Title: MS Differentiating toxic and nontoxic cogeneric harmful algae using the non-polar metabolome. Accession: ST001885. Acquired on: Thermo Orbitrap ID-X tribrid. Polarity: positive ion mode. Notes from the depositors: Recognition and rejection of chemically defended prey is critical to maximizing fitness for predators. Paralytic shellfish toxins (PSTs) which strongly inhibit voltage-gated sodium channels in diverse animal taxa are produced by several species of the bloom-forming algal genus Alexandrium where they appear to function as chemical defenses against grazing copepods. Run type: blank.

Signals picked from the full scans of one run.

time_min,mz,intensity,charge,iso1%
0.28,167.013,7.9e4,-,-
0.59,178.123,5.6e4,-,-
0.71,881.549,4.8e5,2,90
0.71,958.344,4.7e5,2,86
0.71,870.292,4.6e5,2,130
0.71,969.602,4.4e5,-,-
0.71,717.451,4.4e5,-,-
0.71,947.087,4.4e5,2,106
0.71,980.608,4.0e5,-,-
0.71,708.846,4.0e5,-,-
0.71,673.425,3.7e5,1,66
0.71,980.357,3.5e5,2,63
0.71,991.615,3.4e5,-,-
0.71,700.040,3.3e5,-,-
0.71,870.041,3.3e5,-,-
0.71,936.081,3.2e5,1,83
0.71,699.639,3.1e5,-,-
0.71,656.015,3.1e5,-,-
0.71,753.073,3.0e5,-,-
0.71,838.025,2.9e5,-,-
0.71,947.839,2.9e5,-,-
0.71,743.866,2.9e5,-,-
0.71,630.399,2.8e5,-,-
0.71,1002.370,2.6e5,-,-
0.71,796.899,2.5e5,-,-
0.71,761.677,2.2e5,-,-
0.71,673.826,2.0e5,-,-
0.71,709.046,1.6e5,-,-
0.72,1110.017,5.3e5,3,108
0.72,1257.105,5.1e5,3,138
0.72,892.305,5.0e5,2,98
0.72,726.457,5.0e5,-,-
0.72,1140.371,4.9e5,-,-
0.72,1168.718,4.9e5,3,200
0.72,1213.748,4.8e5,-,-
0.72,848.028,4.6e5,2,95
0.72,1095.341,4.3e5,3,153
0.72,735.061,4.2e5,-,-
0.72,781.988,4.2e5,2,105
0.72,761.477,4.2e5,-,-
0.72,804.253,4.2e5,2,78
0.72,738.213,4.1e5,-,-
0.72,655.614,4.1e5,-,-
0.72,826.265,4.1e5,2,107
0.72,1301.131,4.0e5,3,126
0.72,779.489,4.0e5,-,-
0.72,826.015,3.9e5,2,115
0.72,1051.315,3.9e5,3,185
0.72,1013.627,3.8e5,-,-
0.72,804.504,3.7e5,1,55
0.72,726.657,3.6e5,-,-
0.72,638.404,3.6e5,-,-
0.72,926.076,3.6e5,-,-
0.72,788.094,3.6e5,-,-
0.72,934.247,3.4e5,-,-
0.72,623.062,3.4e5,-,-
0.72,936.833,3.3e5,-,-
0.72,1330.482,3.3e5,-,-
0.72,1198.069,3.2e5,3,147
0.72,600.881,3.2e5,-,-
0.72,760.226,3.2e5,-,-
0.72,1271.781,3.2e5,3,166
0.72,1002.621,3.2e5,-,-
0.72,622.894,3.2e5,-,-
0.72,779.288,3.1e5,-,-
0.72,760.478,3.1e5,-,-
0.72,717.651,3.1e5,-,-
0.72,914.067,3.1e5,2,172
0.72,744.067,3.0e5,-,-
0.72,771.484,3.0e5,-,-
0.72,787.893,2.9e5,-,-
0.72,593.544,2.8e5,-,-
0.72,1315.806,2.8e5,-,-
0.72,699.840,2.7e5,-,-
0.72,892.054,2.7e5,-,-
0.72,652.245,2.6e5,-,-
0.72,664.820,2.6e5,-,-
0.72,969.852,2.6e5,-,-
0.72,770.483,2.5e5,-,-
0.72,682.029,2.4e5,-,-
0.72,666.921,2.3e5,3,107
0.72,1242.095,2.2e5,3,308
0.72,645.075,2.1e5,-,-
0.72,717.250,1.9e5,-,-
0.72,726.055,1.8e5,-,-
0.72,805.704,1.8e5,-,-
0.72,916.802,1.7e5,-,-
0.72,620.390,1.4e5,-,-
0.72,1035.391,1.3e5,-,-
0.72,963.932,1.3e5,-,-
0.73,1213.414,5.4e5,-,-
0.73,1124.692,4.8e5,3,170
0.73,171.067,4.7e5,-,-
0.73,815.259,4.6e5,-,-
0.73,243.020,4.5e5,-,-
0.73,815.510,4.2e5,-,-
0.73,691.035,4.0e5,-,-
0.73,190.056,3.9e5,-,-
0.73,993.283,3.9e5,-,-
0.73,1287.124,3.4e5,-,-
0.73,1021.964,3.4e5,3,174
0.73,691.235,3.3e5,-,-
0.73,303.078,3.3e5,-,-
0.73,837.021,3.1e5,-,-
0.73,1080.666,3.0e5,3,205
0.73,1316.141,2.6e5,-,-
0.73,1634.497,2.4e5,-,-
0.73,804.002,2.3e5,-,-
0.73,1657.011,2.2e5,-,-
0.73,963.263,2.0e5,-,-
0.73,659.583,1.9e5,3,113
0.73,155.030,1.7e5,-,-
0.73,586.039,1.7e5,-,-
0.73,1316.475,1.6e5,-,-
0.74,708.646,5.1e5,-,-
0.74,771.233,4.9e5,-,-
0.74,687.432,4.0e5,-,-
0.74,1004.620,4.0e5,1,44
0.74,173.448,4.0e5,-,-
0.74,213.960,4.0e5,-,-
0.74,948.922,4.0e5,-,-
0.74,793.246,3.7e5,-,-
0.74,746.464,3.6e5,2,112
0.74,643.908,3.5e5,-,-
0.74,1007.289,3.4e5,3,178
0.74,250.950,3.4e5,-,-
0.74,664.619,3.2e5,-,-
0.74,629.398,2.9e5,-,-
0.74,904.561,2.8e5,-,-
0.74,620.593,2.8e5,-,-
0.74,749.471,2.7e5,-,-
0.74,1590.471,2.6e5,-,-
0.74,189.097,2.4e5,-,-
0.74,978.607,2.1e5,-,-
0.74,841.524,2.0e5,-,-
0.74,674.258,1.5e5,-,-
0.74,160.037,5.4e5,-,-
0.74,709.446,5.0e5,2,45
0.74,665.419,4.3e5,2,51
0.74,960.595,4.0e5,-,-
0.74,1065.991,3.8e5,3,227
0.74,548.848,3.7e5,-,-
0.74,731.459,3.6e5,-,-
0.74,488.978,3.5e5,-,-
0.74,655.814,3.3e5,-,-
0.74,885.550,2.8e5,-,-
0.74,1036.640,2.8e5,3,230
0.74,775.485,2.6e5,-,-
0.74,1568.959,2.1e5,-,-
0.74,159.087,2.1e5,-,-
0.74,771.734,2.1e5,-,-
0.74,933.912,2.0e5,-,-
0.74,1017.628,1.9e5,-,-
0.74,726.256,1.7e5,-,-
0.74,1136.699,1.7e5,-,-
0.75,599.380,5.2e5,2,71
0.75,526.333,4.5e5,-,-
0.75,724.451,4.3e5,2,64
0.75,317.043,3.9e5,-,-
0.75,173.041,3.6e5,-,-
0.75,1022.633,3.3e5,-,-
0.75,753.973,2.8e5,-,-
0.75,995.616,2.6e5,-,-
0.75,212.071,2.5e5,-,-
0.75,210.992,2.5e5,-,-
0.75,692.406,2.4e5,-,-
0.75,172.133,2.3e5,-,-
0.75,319.040,2.2e5,-,-
0.76,166.065,4.5e5,-,-
0.76,613.340,4.2e5,-,-
0.76,324.973,4.0e5,-,-
0.76,621.393,3.8e5,2,67
0.76,657.367,3.1e5,-,-
0.76,643.406,3.1e5,-,-
0.76,231.051,2.8e5,-,-
0.76,268.083,2.7e5,-,-
0.76,797.498,2.4e5,2,96
0.76,231.049,2.2e5,-,-
0.76,165.059,2.1e5,-,-
0.76,1048.647,2.1e5,-,-
0.76,287.022,2.1e5,-,-
0.76,503.306,1.8e5,-,-
0.76,790.490,1.3e5,-,-
0.77,455.017,5.4e5,3,79
0.77,419.053,5.0e5,-,-
0.77,335.002,4.9e5,-,-
0.77,247.064,4.2e5,-,-
0.77,459.280,3.9e5,-,-
0.77,409.183,3.9e5,-,-
0.77,457.015,2.8e5,-,-
0.77,648.380,2.8e5,-,-
0.77,736.433,2.7e5,-,-
0.77,285.016,2.5e5,-,-
0.77,768.477,2.0e5,-,-
0.77,579.026,1.4e5,-,-
0.78,562.343,4.9e5,-,-
0.78,504.338,4.9e5,-,-
0.78,282.191,4.9e5,-,-
0.78,256.176,4.4e5,-,-
0.78,701.494,4.4e5,-,-
